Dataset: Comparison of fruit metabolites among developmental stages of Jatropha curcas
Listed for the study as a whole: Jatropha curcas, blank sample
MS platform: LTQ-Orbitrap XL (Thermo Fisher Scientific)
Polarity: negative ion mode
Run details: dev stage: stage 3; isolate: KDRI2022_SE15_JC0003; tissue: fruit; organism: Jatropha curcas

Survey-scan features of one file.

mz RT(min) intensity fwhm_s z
567.986 5.38 7.3e4 7 -
686.737 5.38 7.2e4 11 -
890.567 5.41 2.6e5 7 -
684.740 5.41 2.2e5 14 -
808.603 5.41 1.9e5 7 -
1020.585 5.41 1.3e5 11 -
938.622 5.41 1.2e5 12 -
770.699 5.41 1.1e5 12 -
952.598 5.44 6.1e5 10 1
1036.559 5.44 4.2e5 10 1
792.662 5.44 2.9e5 10 -
920.603 5.44 2.8e5 10 1
666.720 5.44 2.7e5 10 -
1206.478 5.44 2.2e5 9 1
768.701 5.44 2.2e5 14 -
911.616 5.44 2.1e5 7 1
852.662 5.44 2.0e5 11 -
910.617 5.44 1.9e5 9 -
743.694 5.44 1.9e5 10 1
995.577 5.44 1.7e5 7 1
1290.442 5.44 1.6e5 10 -
827.656 5.44 1.6e5 9 1
742.694 5.44 1.5e5 9 -
936.623 5.44 1.5e5 11 -
854.660 5.44 1.5e5 11 -
872.633 5.44 1.3e5 9 -
658.733 5.44 1.2e5 9 -
683.946 5.44 1.1e5 17 -
710.203 5.44 1.0e5 9 -
659.733 5.44 1.0e5 7 -
518.815 5.44 1.0e5 11 -
1248.462 5.44 9.8e4 7 -
1104.546 5.44 9.5e4 9 -
788.670 5.44 9.5e4 19 -
1106.545 5.44 9.4e4 9 -
704.709 5.44 8.9e4 7 -
620.748 5.44 8.7e4 5 -
794.163 5.44 8.2e4 10 -
709.203 5.44 7.5e4 9 -
945.609 5.44 7.4e4 9 -
1022.583 5.44 7.3e4 10 -
767.909 5.44 7.1e4 17 -
640.765 5.44 6.6e4 16 -
835.642 5.47 4.0e5 12 1
751.681 5.47 3.5e5 10 1
709.700 5.47 3.5e5 10 1
793.662 5.47 3.4e5 10 1
750.682 5.47 3.4e5 10 -
877.622 5.47 3.3e5 10 1
919.603 5.47 3.0e5 9 -
1120.520 5.47 2.8e5 10 1
708.701 5.47 2.8e5 10 -
667.719 5.47 2.7e5 10 1
834.643 5.47 2.2e5 12 -
918.604 5.47 2.1e5 10 -
876.623 5.47 2.1e5 12 -
1088.525 5.47 2.0e5 9 1
1171.488 5.47 2.0e5 9 1
1130.506 5.47 1.9e5 9 1
1045.545 5.47 1.8e5 10 -
1129.506 5.47 1.7e5 9 -
960.584 5.47 1.6e5 10 -
625.739 5.47 1.5e5 10 -
826.656 5.47 1.5e5 7 -
1213.468 5.47 1.4e5 7 1
1204.481 5.47 1.4e5 10 -
956.592 5.47 1.3e5 9 -
624.739 5.47 1.3e5 10 -
1212.469 5.47 1.0e5 7 -
1339.409 5.47 1.0e5 9 1
1040.554 5.47 9.1e4 7 -
1424.368 5.47 9.0e4 7 -
1124.518 5.47 8.7e4 7 -
1046.047 5.47 8.5e4 7 -
1288.440 5.47 7.7e4 7 -
1380.390 5.47 6.7e4 7 -
972.568 5.50 2.8e5 10 -
961.584 5.50 2.3e5 14 1
1003.564 5.50 2.2e5 12 1
1095.512 5.50 2.2e5 7 -
1046.544 5.50 2.0e5 9 1
300.878 5.50 1.8e5 10 -
1087.525 5.50 1.8e5 9 -
803.649 5.50 1.6e5 10 -
1002.564 5.50 1.5e5 9 -
1179.474 5.50 1.4e5 7 -
1010.551 5.50 1.4e5 9 -
760.169 5.50 1.2e5 7 -
1044.545 5.50 1.1e5 9 -
758.717 5.50 1.1e5 7 -
1054.626 5.50 1.1e5 7 -
1299.427 5.50 1.1e5 9 -
835.144 5.50 1.0e5 10 -
1013.052 5.50 1.0e5 10 2
464.900 5.50 9.3e4 9 -
1086.527 5.50 8.9e4 7 -
678.829 5.50 8.7e4 9 -
843.677 5.50 8.2e4 7 -
1382.385 5.50 8.2e4 9 -
500.981 5.50 7.8e4 7 -
784.770 5.50 7.7e4 9 -
759.668 5.53 6.0e5 10 1
426.944 5.53 6.0e5 12 -
1138.492 5.53 5.5e5 10 -
843.629 5.53 5.2e5 10 1
675.706 5.53 4.9e5 10 1
1136.494 5.53 4.8e5 10 1
758.669 5.53 4.7e5 10 -
674.707 5.53 4.5e5 10 -
510.906 5.53 4.4e5 9 -
927.590 5.53 4.0e5 10 1
1222.453 5.53 3.6e5 10 1
1056.530 5.53 3.4e5 9 -
636.722 5.53 3.3e5 10 -
804.645 5.53 3.2e5 10 -
888.607 5.53 3.2e5 10 -
1220.455 5.53 3.0e5 10 -
720.683 5.53 3.0e5 10 -
800.745 5.53 3.0e5 7 -
594.867 5.53 2.8e5 9 -
842.629 5.53 2.8e5 10 -
552.761 5.53 2.7e5 10 -
1096.512 5.53 2.7e5 9 1
468.800 5.53 2.6e5 12 -
1012.551 5.53 2.6e5 10 1
1306.415 5.53 2.5e5 9 -
603.003 5.53 2.3e5 10 -
926.591 5.53 2.2e5 9 -
884.707 5.53 2.2e5 7 -
384.839 5.53 2.1e5 12 -
1140.491 5.53 2.0e5 9 -
968.666 5.53 1.8e5 9 -
1390.377 5.53 1.5e5 9 1
970.665 5.53 1.4e5 7 -
1255.448 5.53 1.4e5 9 1
686.964 5.53 1.4e5 7 -
886.705 5.53 1.3e5 7 -
1264.434 5.53 1.2e5 9 1
1052.629 5.53 1.2e5 7 -
843.132 5.53 1.2e5 7 -
1304.416 5.53 1.1e5 10 1
718.781 5.53 1.1e5 9 -
675.209 5.53 1.1e5 9 -
802.745 5.53 1.1e5 10 -
1138.589 5.53 1.1e5 7 -
845.130 5.53 1.1e5 7 2
759.716 5.53 9.8e4 7 -
1181.474 5.53 9.7e4 7 -
761.168 5.53 9.6e4 9 2
970.072 5.53 9.0e4 9 -
920.105 5.53 9.0e4 7 -
759.171 5.53 8.8e4 9 -
1474.339 5.53 8.7e4 7 -
674.755 5.53 8.5e4 7 -
675.755 5.53 8.0e4 7 -
512.904 5.53 7.5e4 9 -
128.961 5.56 1.9e5 12 -
802.150 5.56 1.4e5 10 1
128.956 5.56 1.0e5 9 -
556.804 5.56 7.1e4 21 -
342.983 5.59 7.8e5 10 -
302.135 5.59 3.3e5 7 -
340.091 5.59 2.3e5 7 -
492.931 5.64 6.4e5 5 -
394.955 5.64 5.4e5 7 -
726.841 5.64 3.6e5 5 -
332.878 5.64 2.6e5 9 -
468.810 5.64 2.5e5 5 -
264.967 5.64 2.0e5 17 -
400.112 5.64 2.0e5 7 -
305.028 5.64 1.8e5 10 -
360.994 5.64 1.8e5 7 -
234.900 5.64 1.5e5 5 -
219.965 5.64 1.4e5 20 -
517.140 5.64 1.3e5 9 -
590.908 5.67 5.6e5 8 -
333.059 5.67 5.3e5 12 -
858.719 5.67 4.8e5 7 -
688.885 5.67 4.4e5 8 -
692.776 5.67 4.0e5 5 -
643.788 5.67 3.4e5 5 -
594.799 5.67 3.0e5 5 -
430.854 5.67 2.4e5 11 -
705.835 5.67 2.2e5 5 -
896.675 5.67 1.9e5 5 -
656.847 5.67 1.8e5 5 -
956.695 5.67 1.8e5 7 -
607.859 5.67 1.5e5 5 -
762.740 5.67 1.3e5 5 -
338.989 5.67 1.2e5 12 -
144.979 5.67 1.0e5 12 -
320.933 5.67 9.9e4 8 -
922.795 5.67 8.8e4 8 -
672.995 5.67 8.1e4 11 -
387.114 5.67 7.0e4 12 -
820.763 5.70 5.3e5 8 -
684.830 5.70 4.8e5 8 -
412.965 5.70 4.7e5 12 -
650.929 5.70 4.4e5 8 -
673.798 5.70 3.9e5 7 -
575.821 5.70 3.8e5 7 -
202.012 5.70 3.8e5 8 -
615.117 5.70 3.7e5 12 1
786.862 5.70 3.1e5 8 -
713.094 5.70 2.7e5 8 1
519.052 5.70 2.4e5 12 -
605.831 5.70 2.3e5 7 1
431.036 5.70 2.2e5 8 -
528.830 5.70 2.1e5 10 -
703.808 5.70 2.0e5 7 -
654.820 5.70 1.8e5 7 -
811.071 5.70 1.6e5 8 -
748.906 5.70 1.6e5 7 -
884.840 5.70 1.5e5 7 -
194.953 5.70 1.3e5 8 -
556.843 5.70 1.2e5 7 -
387.009 5.70 1.1e5 8 -
549.052 5.70 1.1e5 18 -
782.807 5.70 1.1e5 8 -
510.859 5.70 1.0e5 10 -
292.936 5.70 1.0e5 8 -
289.033 5.70 9.8e4 17 -
588.858 5.70 9.5e4 7 -
686.858 5.70 9.1e4 7 -
724.783 5.70 8.9e4 7 -
436.965 5.70 8.2e4 8 -
241.012 5.70 7.6e4 15 -
292.909 5.70 7.4e4 10 -
484.987 5.70 7.3e4 7 -
199.070 5.70 7.3e4 31 -
715.006 5.70 7.0e4 8 -
439.085 5.73 7.5e5 10 1
537.062 5.73 6.4e5 10 1
544.055 5.73 4.0e5 15 1
277.023 5.73 3.7e5 8 -
635.039 5.73 3.3e5 10 -
490.881 5.73 2.4e5 8 -
326.989 5.73 2.1e5 10 -
626.806 5.73 1.8e5 8 -
562.914 5.73 1.7e5 8 -
421.075 5.73 1.7e5 13 -
424.965 5.73 1.5e5 12 -
535.036 5.73 1.5e5 18 -
412.882 5.73 1.4e5 10 -
617.028 5.73 1.4e5 11 -
733.016 5.73 1.2e5 8 -
284.099 5.73 7.7e4 7 -
610.811 5.73 7.4e4 7 -
104.035 5.73 6.7e4 11 -
282.962 5.76 5.2e5 8 -
464.937 5.76 4.9e5 10 -
510.942 5.76 3.2e5 17 -
380.939 5.76 2.3e5 8 -
351.070 5.76 2.0e5 8 -
194.950 5.76 1.7e5 10 -
229.012 5.76 1.3e5 20 -
605.955 5.76 1.1e5 6 -
390.908 5.76 1.1e5 6 -
642.340 5.76 9.3e4 8 -
600.869 5.76 8.9e4 11 -
1025.272 5.76 8.9e4 15 1
414.858 5.76 8.7e4 11 -
323.038 5.76 8.3e4 13 -
292.899 5.76 7.8e4 8 -
364.944 5.76 7.2e4 8 -
698.845 5.76 7.0e4 8 -
176.930 5.76 6.8e4 18 -
184.986 5.78 6.8e5 13 -
292.915 5.78 2.9e5 8 -
663.024 5.78 2.4e5 15 1
639.765 5.78 1.9e5 8 -
425.960 5.78 1.8e5 6 -
507.979 5.78 1.4e5 6 -
591.906 5.78 1.2e5 8 -
398.025 5.78 1.1e5 10 -
385.062 5.78 1.1e5 12 -
761.000 5.78 1.1e5 11 -
300.049 5.78 1.0e5 13 -
312.025 5.78 8.9e4 6 -
512.835 5.78 7.9e4 8 -
317.054 5.78 7.6e4 11 -
134.943 5.81 7.5e5 10 -
363.044 5.81 4.7e5 7 -
634.946 5.81 3.4e5 7 -
304.044 5.81 2.6e5 8 -
732.922 5.81 2.4e5 7 -
392.060 5.81 2.4e5 8 -
268.879 5.81 1.8e5 8 -
561.893 5.81 1.6e5 7 -
576.849 5.81 1.4e5 8 -
478.872 5.81 1.4e5 7 -
541.788 5.81 1.4e5 8 -
115.004 5.81 1.0e5 10 -
502.892 5.81 9.4e4 11 -
406.877 5.81 7.6e4 11 -
261.002 5.81 7.0e4 10 -
267.963 5.84 7.2e5 7 -
463.916 5.84 6.8e5 8 -
133.034 5.84 6.7e5 10 1
606.073 5.84 5.2e5 15 1
160.957 5.84 4.8e5 22 -
288.996 5.84 3.2e5 10 -
265.067 5.84 3.2e5 7 -
162.954 5.84 3.2e5 23 -
254.939 5.84 2.8e5 10 -
256.936 5.84 2.7e5 10 -
170.902 5.84 2.4e5 10 -
536.969 5.84 1.7e5 7 -
498.977 5.84 1.6e5 7 -
435.830 5.84 1.5e5 8 -
303.939 5.84 1.5e5 7 -
303.023 5.84 1.4e5 5 -
318.023 5.84 9.8e4 7 -
386.076 5.84 9.4e4 8 -
404.916 5.84 8.2e4 13 -
443.811 5.84 8.2e4 8 -
624.941 5.84 8.1e4 7 -
132.033 5.84 7.4e4 8 -
700.980 5.84 6.7e4 7 -
386.973 5.84 6.7e4 8 -
183.035 5.86 6.1e5 7 -
341.015 5.86 5.9e5 8 -
350.965 5.86 4.7e5 10 -
384.079 5.86 3.3e5 8 -
222.025 5.86 2.5e5 7 -
129.019 5.86 2.4e5 12 -
205.963 5.86 2.3e5 8 -
378.971 5.86 2.2e5 7 -
197.022 5.86 1.8e5 15 -
343.020 5.86 1.8e5 8 -
108.902 5.86 1.7e5 10 -
352.963 5.86 1.5e5 10 -
500.971 5.86 1.5e5 10 -
1135.656 5.86 1.5e5 10 1
701.191 5.86 1.2e5 7 -
258.933 5.86 1.1e5 7 -
551.041 5.86 1.1e5 13 -
110.899 5.86 1.1e5 7 -
927.296 5.86 9.3e4 18 -
649.365 5.86 7.9e4 13 -
191.056 5.86 7.1e4 22 -
308.900 5.86 7.0e4 13 -
402.994 5.89 5.7e5 8 -
288.965 5.89 3.0e5 8 -
147.030 5.89 3.0e5 8 -
367.064 5.89 2.8e5 7 -
385.945 5.89 2.5e5 7 -
290.962 5.89 2.3e5 8 -
208.962 5.89 2.2e5 7 -
305.064 5.89 2.1e5 8 -
372.914 5.89 1.5e5 7 -
306.939 5.89 1.4e5 7 -
404.984 5.89 1.4e5 8 -
763.191 5.89 1.3e5 8 -
274.937 5.89 1.2e5 7 -
448.026 5.89 1.1e5 7 -
865.296 5.89 1.1e5 8 -
299.025 5.89 1.0e5 7 -
438.097 5.89 9.8e4 7 -
349.017 5.89 6.7e4 8 -
231.895 5.92 5.9e5 8 -
453.064 5.92 5.1e5 7 -
371.083 5.92 3.1e5 8 -
244.022 5.92 2.8e5 7 -
469.028 5.92 2.5e5 5 -
391.064 5.92 2.5e5 7 -
202.941 5.92 2.0e5 7 -
282.083 5.92 1.9e5 7 -
425.106 5.92 1.2e5 7 -
402.010 5.92 1.1e5 7 -
601.138 5.92 1.0e5 7 -
357.104 5.92 9.2e4 7 -
357.939 5.92 8.3e4 7 -
393.062 5.92 8.3e4 10 -
329.072 5.92 7.0e4 7 -
307.061 5.92 6.8e4 7 -
174.046 5.95 7.0e5 7 -
356.106 5.95 6.2e5 7 -
377.085 5.95 5.9e5 8 1
535.151 5.95 5.0e5 7 -
228.064 5.95 4.8e5 7 -
110.985 5.95 4.2e5 8 -
176.043 5.95 4.0e5 7 -
193.035 5.95 3.5e5 34 -
236.046 5.95 2.7e5 7 -
134.993 5.95 2.6e5 5 -
200.980 5.95 2.5e5 8 -
478.109 5.95 2.4e5 7 -
275.053 5.95 2.1e5 8 -
471.111 5.95 1.8e5 6 -
217.025 5.95 1.3e5 6 -
373.098 5.95 1.1e5 8 -
156.991 5.95 8.9e4 7 -
308.957 5.95 8.1e4 16 -
217.024 5.95 6.8e4 12 -
119.035 5.97 6.2e5 5 -
418.156 5.97 1.9e5 6 -
215.040 5.97 1.7e5 10 -
118.051 5.97 1.1e5 8 -
128.035 5.97 1.0e5 15 -
